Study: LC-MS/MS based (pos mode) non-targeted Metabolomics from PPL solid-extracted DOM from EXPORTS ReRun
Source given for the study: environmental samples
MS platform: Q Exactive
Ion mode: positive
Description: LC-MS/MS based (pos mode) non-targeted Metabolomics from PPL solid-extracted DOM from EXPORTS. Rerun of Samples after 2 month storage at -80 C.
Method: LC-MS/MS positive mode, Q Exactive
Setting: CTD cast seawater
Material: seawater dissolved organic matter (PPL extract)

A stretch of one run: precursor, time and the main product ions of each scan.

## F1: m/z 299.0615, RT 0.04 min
73.047 Th, 41
91.057 Th, 25
122.095 Th, 20
220.133 Th, 44
268.996 Th, 36
285.028 Th, 100
299.061 Th, 100

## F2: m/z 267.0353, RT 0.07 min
73.047 Th, 100
91.058 Th, 99
142.900 Th, 14
229.001 Th, 43
252.984 Th, 29
254.170 Th, 16
265.020 Th, 26
267.032 Th, 23

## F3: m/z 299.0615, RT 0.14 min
73.047 Th, 18
145.846 Th, 15
220.155 Th, 54
268.995 Th, 22
285.028 Th, 100
299.062 Th, 87

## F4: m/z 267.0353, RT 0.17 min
73.047 Th, 100
80.948 Th, 12
91.058 Th, 94
219.126 Th, 12
227.024 Th, 15
229.002 Th, 36
229.193 Th, 13
252.984 Th, 20
265.018 Th, 25
267.033 Th, 25

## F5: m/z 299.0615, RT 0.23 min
69.040 Th, 17
73.047 Th, 20
91.058 Th, 25
164.058 Th, 19
188.852 Th, 20
220.152 Th, 80
268.995 Th, 30
285.028 Th, 95
285.234 Th, 18
299.061 Th, 100

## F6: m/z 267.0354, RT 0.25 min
73.047 Th, 100
91.058 Th, 87
142.126 Th, 11
220.912 Th, 45
227.023 Th, 15
229.001 Th, 35
252.984 Th, 27
265.020 Th, 16
267.032 Th, 20

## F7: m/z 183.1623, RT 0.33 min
57.071 Th, 9
72.938 Th, 10
74.097 Th, 100
90.948 Th, 4
96.938 Th, 5
102.949 Th, 11
113.964 Th, 20
114.948 Th, 5
131.974 Th, 12
132.959 Th, 7
155.975 Th, 27
159.946 Th, 4
159.969 Th, 6
177.956 Th, 15

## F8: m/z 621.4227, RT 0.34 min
74.097 Th, 100
147.186 Th, 10
183.162 Th, 53
185.159 Th, 13

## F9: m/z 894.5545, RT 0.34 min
63.982 Th, 3
74.097 Th, 84
147.186 Th, 18
165.834 Th, 3
183.162 Th, 100
184.166 Th, 4
185.159 Th, 35
217.153 Th, 14
217.180 Th, 13
292.229 Th, 8
294.224 Th, 7
303.340 Th, 6
401.293 Th, 13
403.290 Th, 24

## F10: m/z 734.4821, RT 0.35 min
74.097 Th, 100
75.100 Th, 4
147.186 Th, 13
183.162 Th, 51
185.159 Th, 52
294.225 Th, 4
303.315 Th, 5

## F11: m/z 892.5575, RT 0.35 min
74.097 Th, 78
108.990 Th, 4
147.185 Th, 15
183.162 Th, 100
185.159 Th, 14
292.227 Th, 4
401.295 Th, 20
403.293 Th, 16
544.129 Th, 4

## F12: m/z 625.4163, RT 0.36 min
74.097 Th, 100
147.186 Th, 10
183.162 Th, 31
185.159 Th, 40
219.053 Th, 14

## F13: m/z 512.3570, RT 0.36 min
74.097 Th, 100
147.186 Th, 7
183.162 Th, 27
185.158 Th, 9
503.260 Th, 5

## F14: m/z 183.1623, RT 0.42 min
56.943 Th, 3
57.071 Th, 10
72.938 Th, 9
74.097 Th, 100
90.948 Th, 4
96.938 Th, 4
102.949 Th, 9
113.964 Th, 18
131.974 Th, 9
132.959 Th, 6
155.975 Th, 22
159.946 Th, 5
159.969 Th, 5
177.956 Th, 12

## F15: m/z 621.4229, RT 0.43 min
74.097 Th, 100
147.186 Th, 10
183.162 Th, 53
185.160 Th, 12

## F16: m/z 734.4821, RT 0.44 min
74.097 Th, 100
147.185 Th, 13
183.162 Th, 46
185.159 Th, 45
303.321 Th, 4

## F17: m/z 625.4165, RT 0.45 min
57.076 Th, 3
74.097 Th, 100
147.185 Th, 10
183.163 Th, 24
185.159 Th, 33
219.061 Th, 17
303.351 Th, 4
330.247 Th, 3
353.735 Th, 3

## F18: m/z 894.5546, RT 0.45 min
74.097 Th, 94
147.186 Th, 16
183.162 Th, 100
185.159 Th, 31
292.227 Th, 9
294.227 Th, 8
401.293 Th, 18
403.287 Th, 21
438.886 Th, 4
465.388 Th, 4

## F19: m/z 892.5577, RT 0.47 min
63.050 Th, 4
74.097 Th, 71
115.036 Th, 4
147.185 Th, 15
183.163 Th, 100
185.159 Th, 13
222.903 Th, 11
292.230 Th, 10
326.303 Th, 5
401.292 Th, 22
403.292 Th, 9
503.143 Th, 4
747.012 Th, 4

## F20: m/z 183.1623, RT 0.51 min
72.938 Th, 10
98.978 Th, 9
113.964 Th, 21
116.989 Th, 23
131.974 Th, 10
134.999 Th, 57
144.983 Th, 15
153.009 Th, 31
155.975 Th, 6
159.969 Th, 7
160.082 Th, 12
162.994 Th, 100
163.995 Th, 8
172.978 Th, 11

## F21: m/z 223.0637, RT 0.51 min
128.019 Th, 15
129.021 Th, 17
149.096 Th, 15
162.994 Th, 12
172.082 Th, 9
177.091 Th, 10
190.093 Th, 10
190.989 Th, 49
194.984 Th, 24
199.927 Th, 40
200.077 Th, 31
217.937 Th, 22
218.086 Th, 15
218.984 Th, 100

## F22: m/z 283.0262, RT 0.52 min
186.061 Th, 4
187.063 Th, 5
190.989 Th, 12
200.973 Th, 9
218.984 Th, 100
219.985 Th, 17
232.015 Th, 18
259.964 Th, 5
260.010 Th, 13

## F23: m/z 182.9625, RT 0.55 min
98.978 Th, 9
116.989 Th, 20
126.973 Th, 4
134.999 Th, 55
144.983 Th, 14
153.009 Th, 32
160.082 Th, 5
162.994 Th, 100
172.978 Th, 11

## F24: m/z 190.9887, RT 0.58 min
68.983 Th, 12
82.014 Th, 11
86.993 Th, 16
100.025 Th, 23
105.004 Th, 16
110.009 Th, 15
118.035 Th, 9
128.019 Th, 100
129.020 Th, 15
130.017 Th, 7
146.030 Th, 26
176.980 Th, 8
185.985 Th, 20
190.989 Th, 23

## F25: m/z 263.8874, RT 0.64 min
64.016 Th, 100
80.948 Th, 12
82.945 Th, 9
164.920 Th, 8
165.042 Th, 5
172.166 Th, 5
200.775 Th, 6
204.040 Th, 5
206.801 Th, 4
252.920 Th, 4

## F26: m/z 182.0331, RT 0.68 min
58.954 Th, 11
99.980 Th, 27
102.022 Th, 4
117.991 Th, 92
136.001 Th, 100
141.006 Th, 4
159.017 Th, 12

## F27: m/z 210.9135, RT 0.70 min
80.948 Th, 7
82.945 Th, 100
94.896 Th, 3
119.879 Th, 4
188.059 Th, 5
207.118 Th, 4

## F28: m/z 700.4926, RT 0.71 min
80.948 Th, 100
82.945 Th, 24
96.922 Th, 15
138.906 Th, 7
196.866 Th, 6
198.862 Th, 6
222.879 Th, 5
232.830 Th, 8
290.786 Th, 13
292.785 Th, 21
294.780 Th, 6
350.742 Th, 6
352.742 Th, 7
352.846 Th, 6

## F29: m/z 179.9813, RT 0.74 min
82.014 Th, 34
100.025 Th, 100
118.035 Th, 47
174.976 Th, 6
179.981 Th, 31

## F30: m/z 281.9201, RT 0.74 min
64.016 Th, 100
80.948 Th, 6
164.920 Th, 4
165.920 Th, 3
201.930 Th, 7
220.203 Th, 11
232.958 Th, 3
246.121 Th, 3

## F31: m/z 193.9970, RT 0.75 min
73.014 Th, 3
74.097 Th, 13
82.014 Th, 38
91.024 Th, 5
96.996 Th, 16
100.025 Th, 100
118.035 Th, 34
135.044 Th, 5
170.981 Th, 4
176.110 Th, 6
179.981 Th, 43
188.991 Th, 10

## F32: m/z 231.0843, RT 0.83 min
58.066 Th, 4
72.081 Th, 3
74.060 Th, 3
80.948 Th, 3
84.045 Th, 3
98.060 Th, 4
110.060 Th, 3
112.076 Th, 3
185.129 Th, 4
199.059 Th, 4
213.125 Th, 4
214.123 Th, 7
222.804 Th, 3
231.083 Th, 100

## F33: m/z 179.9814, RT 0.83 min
82.014 Th, 35
100.025 Th, 100
118.035 Th, 48
156.965 Th, 3
174.976 Th, 6
179.981 Th, 33

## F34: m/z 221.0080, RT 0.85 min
57.034 Th, 5
58.066 Th, 4
71.050 Th, 4
73.047 Th, 8
82.014 Th, 19
91.057 Th, 8
100.025 Th, 40
118.035 Th, 15
136.046 Th, 5
175.074 Th, 4
179.981 Th, 52
197.992 Th, 100
202.997 Th, 4
221.007 Th, 4

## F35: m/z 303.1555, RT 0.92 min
59.050 Th, 35
74.097 Th, 100
93.070 Th, 42
97.077 Th, 58
100.076 Th, 46
110.060 Th, 40
121.065 Th, 52
124.076 Th, 66
200.928 Th, 54
212.089 Th, 35
243.134 Th, 55
256.083 Th, 37
259.163 Th, 54
271.128 Th, 76

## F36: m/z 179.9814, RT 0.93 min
82.014 Th, 34
100.025 Th, 100
118.035 Th, 47
134.096 Th, 7
162.091 Th, 25
174.975 Th, 6
179.981 Th, 31

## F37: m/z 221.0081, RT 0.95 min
73.047 Th, 12
82.014 Th, 21
91.057 Th, 10
100.025 Th, 45
118.035 Th, 20
147.080 Th, 4
175.074 Th, 4
176.106 Th, 4
179.981 Th, 49
193.097 Th, 4
197.992 Th, 100
202.997 Th, 4
203.081 Th, 4
203.118 Th, 5

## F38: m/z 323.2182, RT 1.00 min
57.071 Th, 13
74.097 Th, 100
138.055 Th, 6
180.896 Th, 5
216.101 Th, 5
237.971 Th, 9
259.107 Th, 6
277.084 Th, 5
277.119 Th, 9
279.134 Th, 5
305.078 Th, 7
305.114 Th, 22
305.150 Th, 6
319.861 Th, 4

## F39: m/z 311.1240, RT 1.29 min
74.097 Th, 23
161.059 Th, 10
178.087 Th, 10
204.102 Th, 11
248.091 Th, 18
249.124 Th, 12
265.118 Th, 27
275.102 Th, 20
276.086 Th, 13
293.075 Th, 12
293.114 Th, 57
293.148 Th, 12
294.098 Th, 14
311.123 Th, 100

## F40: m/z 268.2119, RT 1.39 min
57.071 Th, 5
70.066 Th, 3
74.097 Th, 100
124.076 Th, 3
194.117 Th, 3
204.065 Th, 4
208.095 Th, 3
208.133 Th, 6
222.078 Th, 5
222.149 Th, 5
223.174 Th, 5
250.071 Th, 8
250.108 Th, 7
250.144 Th, 7

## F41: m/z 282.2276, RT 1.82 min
57.071 Th, 9
74.097 Th, 100
218.081 Th, 3
236.092 Th, 4
264.088 Th, 4
264.124 Th, 4

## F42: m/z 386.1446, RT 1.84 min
57.071 Th, 5
66.883 Th, 4
74.097 Th, 100
214.086 Th, 8
218.903 Th, 9
218.929 Th, 16
281.167 Th, 6
294.100 Th, 7
299.118 Th, 5
303.327 Th, 7
305.101 Th, 7
322.091 Th, 7
341.185 Th, 16
350.090 Th, 7

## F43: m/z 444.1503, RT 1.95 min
74.097 Th, 100
299.092 Th, 7
363.110 Th, 8

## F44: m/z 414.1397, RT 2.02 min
57.071 Th, 8
63.945 Th, 4
70.929 Th, 4
74.097 Th, 100
97.930 Th, 4
108.961 Th, 4
219.979 Th, 13
244.101 Th, 5
276.088 Th, 5
334.856 Th, 4
340.247 Th, 4
350.123 Th, 5
361.092 Th, 5
379.101 Th, 5

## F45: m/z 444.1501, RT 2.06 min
57.071 Th, 12
74.097 Th, 100
83.011 Th, 5
193.861 Th, 4
218.759 Th, 23
320.125 Th, 4

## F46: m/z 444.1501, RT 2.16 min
57.071 Th, 10
74.097 Th, 100
124.930 Th, 4
218.921 Th, 20
303.333 Th, 5
315.943 Th, 4
391.105 Th, 4

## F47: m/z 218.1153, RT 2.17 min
131.073 Th, 8
139.076 Th, 13
146.071 Th, 10
162.091 Th, 9
166.946 Th, 26
172.050 Th, 9
172.087 Th, 11
184.955 Th, 15
190.061 Th, 26
190.086 Th, 17
194.942 Th, 52
202.969 Th, 9
212.951 Th, 31
218.116 Th, 100

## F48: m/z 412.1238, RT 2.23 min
57.071 Th, 11
71.050 Th, 4
74.097 Th, 100
99.956 Th, 4
124.903 Th, 4
133.065 Th, 4
194.082 Th, 5
239.883 Th, 4
241.085 Th, 5
244.015 Th, 4
245.080 Th, 4
306.100 Th, 4
320.114 Th, 5
392.712 Th, 4

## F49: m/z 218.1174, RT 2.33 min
85.029 Th, 9
110.119 Th, 8
166.945 Th, 26
184.957 Th, 17
194.941 Th, 44
212.953 Th, 40
218.116 Th, 100

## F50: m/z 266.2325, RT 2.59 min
57.071 Th, 8
74.097 Th, 100
195.091 Th, 4
218.256 Th, 6
220.096 Th, 3
234.112 Th, 12
248.090 Th, 4
248.128 Th, 3

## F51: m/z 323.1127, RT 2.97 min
74.097 Th, 49
119.086 Th, 48
145.102 Th, 53
159.081 Th, 45
161.096 Th, 57
173.096 Th, 56
189.090 Th, 70
203.107 Th, 55
218.944 Th, 48
231.101 Th, 76
259.098 Th, 66
277.112 Th, 74
305.108 Th, 100
305.148 Th, 49

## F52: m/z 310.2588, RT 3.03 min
57.071 Th, 6
59.050 Th, 7
74.097 Th, 100
103.076 Th, 4
119.086 Th, 4
138.092 Th, 6
206.118 Th, 4
232.097 Th, 4
246.114 Th, 6
264.123 Th, 7
278.105 Th, 4
292.082 Th, 7
292.119 Th, 13
292.156 Th, 4

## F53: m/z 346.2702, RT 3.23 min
57.071 Th, 11
74.097 Th, 100
109.065 Th, 6
156.101 Th, 13
196.133 Th, 7
205.085 Th, 5
219.101 Th, 7
219.948 Th, 19
224.128 Th, 10
256.155 Th, 9
265.107 Th, 11
283.117 Th, 9
293.104 Th, 7
311.113 Th, 8

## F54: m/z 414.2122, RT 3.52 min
57.071 Th, 11
74.097 Th, 100
218.038 Th, 6
218.064 Th, 4
333.133 Th, 4

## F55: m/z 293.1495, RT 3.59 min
119.085 Th, 15
145.101 Th, 19
159.080 Th, 18
159.117 Th, 18
173.096 Th, 19
187.111 Th, 20
201.090 Th, 19
229.122 Th, 19
247.097 Th, 16
247.137 Th, 15
248.128 Th, 21
275.134 Th, 16
276.123 Th, 29
293.148 Th, 100

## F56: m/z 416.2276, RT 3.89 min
57.071 Th, 10
74.097 Th, 100
219.908 Th, 7
289.105 Th, 3
335.111 Th, 4

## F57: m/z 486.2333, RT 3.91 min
57.071 Th, 11
74.097 Th, 100
217.937 Th, 11

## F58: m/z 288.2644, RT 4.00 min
57.071 Th, 8
74.097 Th, 65
121.101 Th, 4
157.100 Th, 7
170.154 Th, 36
198.149 Th, 100
210.095 Th, 5
214.093 Th, 5
215.175 Th, 21
228.109 Th, 6
242.118 Th, 5
260.134 Th, 5
267.259 Th, 6

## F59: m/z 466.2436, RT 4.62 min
57.071 Th, 10
74.097 Th, 100

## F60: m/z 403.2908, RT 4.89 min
74.097 Th, 100
147.186 Th, 4
183.162 Th, 7
197.096 Th, 4
213.128 Th, 4
217.882 Th, 14
223.113 Th, 4
241.122 Th, 4
265.122 Th, 5
297.112 Th, 4
303.325 Th, 4
329.137 Th, 5
339.159 Th, 6
385.168 Th, 4

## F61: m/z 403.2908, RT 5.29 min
57.071 Th, 4
74.097 Th, 100
123.081 Th, 4
145.101 Th, 4
147.185 Th, 4
159.080 Th, 4
183.162 Th, 6
209.096 Th, 3
211.111 Th, 4
219.969 Th, 7
241.122 Th, 4
253.122 Th, 3
297.147 Th, 4
339.158 Th, 5

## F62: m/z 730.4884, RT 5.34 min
74.097 Th, 100
78.107 Th, 3
147.186 Th, 11
183.162 Th, 84
185.160 Th, 15
263.724 Th, 3
292.227 Th, 3
403.286 Th, 4
457.762 Th, 4
522.561 Th, 3

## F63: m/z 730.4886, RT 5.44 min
57.071 Th, 4
74.097 Th, 100
147.185 Th, 18
183.163 Th, 98
185.159 Th, 15
221.027 Th, 4
292.228 Th, 7
294.225 Th, 4
299.017 Th, 3
403.294 Th, 3

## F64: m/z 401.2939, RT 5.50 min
57.071 Th, 3
74.097 Th, 100
147.186 Th, 3
183.162 Th, 13
216.975 Th, 11
217.000 Th, 4

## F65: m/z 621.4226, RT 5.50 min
74.097 Th, 100
147.185 Th, 8
183.162 Th, 49
185.159 Th, 11
217.903 Th, 15
303.337 Th, 4

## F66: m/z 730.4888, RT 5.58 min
74.097 Th, 100
147.186 Th, 16
183.162 Th, 91
185.160 Th, 14
217.988 Th, 9
218.013 Th, 4
292.229 Th, 5

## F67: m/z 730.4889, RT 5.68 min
74.097 Th, 100
147.186 Th, 16
183.162 Th, 92
185.159 Th, 17
219.054 Th, 13
292.229 Th, 8
401.291 Th, 5

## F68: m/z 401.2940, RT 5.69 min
57.071 Th, 4
74.097 Th, 100
147.185 Th, 5
183.163 Th, 11
195.117 Th, 3
210.149 Th, 6
217.921 Th, 9
355.194 Th, 4

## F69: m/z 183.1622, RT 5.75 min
56.943 Th, 5
57.071 Th, 9
72.938 Th, 8
74.097 Th, 100
95.086 Th, 4
113.964 Th, 17
123.080 Th, 6
131.974 Th, 8
141.958 Th, 5
151.075 Th, 4
155.085 Th, 8
155.974 Th, 4
159.968 Th, 7
168.093 Th, 6

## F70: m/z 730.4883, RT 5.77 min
74.097 Th, 100
147.186 Th, 15
183.162 Th, 89
185.160 Th, 19
218.816 Th, 10
292.229 Th, 5
294.225 Th, 4

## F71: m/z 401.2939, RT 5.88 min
57.071 Th, 4
74.097 Th, 100
75.100 Th, 3
147.186 Th, 4
183.162 Th, 11
218.156 Th, 7

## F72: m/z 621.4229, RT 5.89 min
74.097 Th, 100
147.186 Th, 9
183.162 Th, 45
185.159 Th, 12
217.904 Th, 12

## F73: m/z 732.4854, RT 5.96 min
74.097 Th, 100
147.185 Th, 12
183.162 Th, 73
185.159 Th, 30
201.155 Th, 3
222.053 Th, 8

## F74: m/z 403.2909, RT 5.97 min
74.097 Th, 100
119.086 Th, 3
183.162 Th, 7
185.159 Th, 4
297.150 Th, 3
339.158 Th, 5
357.168 Th, 3
385.165 Th, 3

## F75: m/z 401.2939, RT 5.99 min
74.097 Th, 100
147.186 Th, 3
183.163 Th, 13
218.023 Th, 6
218.049 Th, 3

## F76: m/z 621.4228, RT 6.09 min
74.097 Th, 100
147.185 Th, 9
183.162 Th, 48
185.160 Th, 11
218.161 Th, 7

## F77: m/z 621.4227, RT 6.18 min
74.097 Th, 100
147.185 Th, 9
183.162 Th, 48
185.160 Th, 11

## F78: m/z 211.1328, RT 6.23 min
69.071 Th, 9
71.050 Th, 18
95.086 Th, 9
111.044 Th, 17
123.081 Th, 100
123.117 Th, 11
125.096 Th, 17
147.117 Th, 8
151.112 Th, 42
153.091 Th, 79
165.128 Th, 17
183.117 Th, 10
193.122 Th, 9
211.131 Th, 75

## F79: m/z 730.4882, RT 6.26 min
74.097 Th, 100
147.186 Th, 13
183.162 Th, 84
185.159 Th, 18
222.748 Th, 4
292.228 Th, 4

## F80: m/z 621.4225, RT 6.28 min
74.097 Th, 100
147.185 Th, 8
183.162 Th, 54
185.159 Th, 13
217.908 Th, 9

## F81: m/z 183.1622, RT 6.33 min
57.071 Th, 11
72.938 Th, 6
74.097 Th, 100
113.964 Th, 19
123.081 Th, 4
131.975 Th, 9
155.085 Th, 6
155.975 Th, 6
159.945 Th, 4
159.969 Th, 6
168.093 Th, 6
177.956 Th, 4

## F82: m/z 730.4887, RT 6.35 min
74.097 Th, 100
147.186 Th, 15
183.162 Th, 84
185.159 Th, 17
219.005 Th, 5
292.228 Th, 4

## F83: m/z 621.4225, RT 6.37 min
74.097 Th, 100
147.186 Th, 9
183.162 Th, 47
185.159 Th, 11

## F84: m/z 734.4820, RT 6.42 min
74.097 Th, 100
146.089 Th, 3
147.186 Th, 14
183.162 Th, 44
185.160 Th, 42
294.223 Th, 4

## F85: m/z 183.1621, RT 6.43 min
57.071 Th, 8
72.937 Th, 7
74.097 Th, 100
90.948 Th, 4
102.948 Th, 4
113.964 Th, 17
123.080 Th, 4
131.974 Th, 6
141.958 Th, 4
155.085 Th, 6
155.975 Th, 6
159.969 Th, 4
168.093 Th, 4
177.956 Th, 4

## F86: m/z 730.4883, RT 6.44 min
74.097 Th, 100
147.186 Th, 13
183.162 Th, 77
185.159 Th, 13
292.227 Th, 3

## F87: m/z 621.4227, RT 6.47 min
74.097 Th, 100
147.185 Th, 8
183.162 Th, 54
185.159 Th, 13

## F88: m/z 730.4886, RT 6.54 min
74.097 Th, 100
147.186 Th, 13
183.162 Th, 83
185.159 Th, 16
292.228 Th, 5
401.292 Th, 4

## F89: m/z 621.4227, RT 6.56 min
74.097 Th, 100
147.186 Th, 8
183.162 Th, 46
185.159 Th, 11
218.067 Th, 4

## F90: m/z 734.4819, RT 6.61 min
74.097 Th, 100
147.185 Th, 13
183.162 Th, 44
184.166 Th, 4
185.159 Th, 47
218.925 Th, 5
218.948 Th, 5

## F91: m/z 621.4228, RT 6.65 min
74.097 Th, 100
147.186 Th, 9
183.162 Th, 44
185.159 Th, 11
216.978 Th, 9
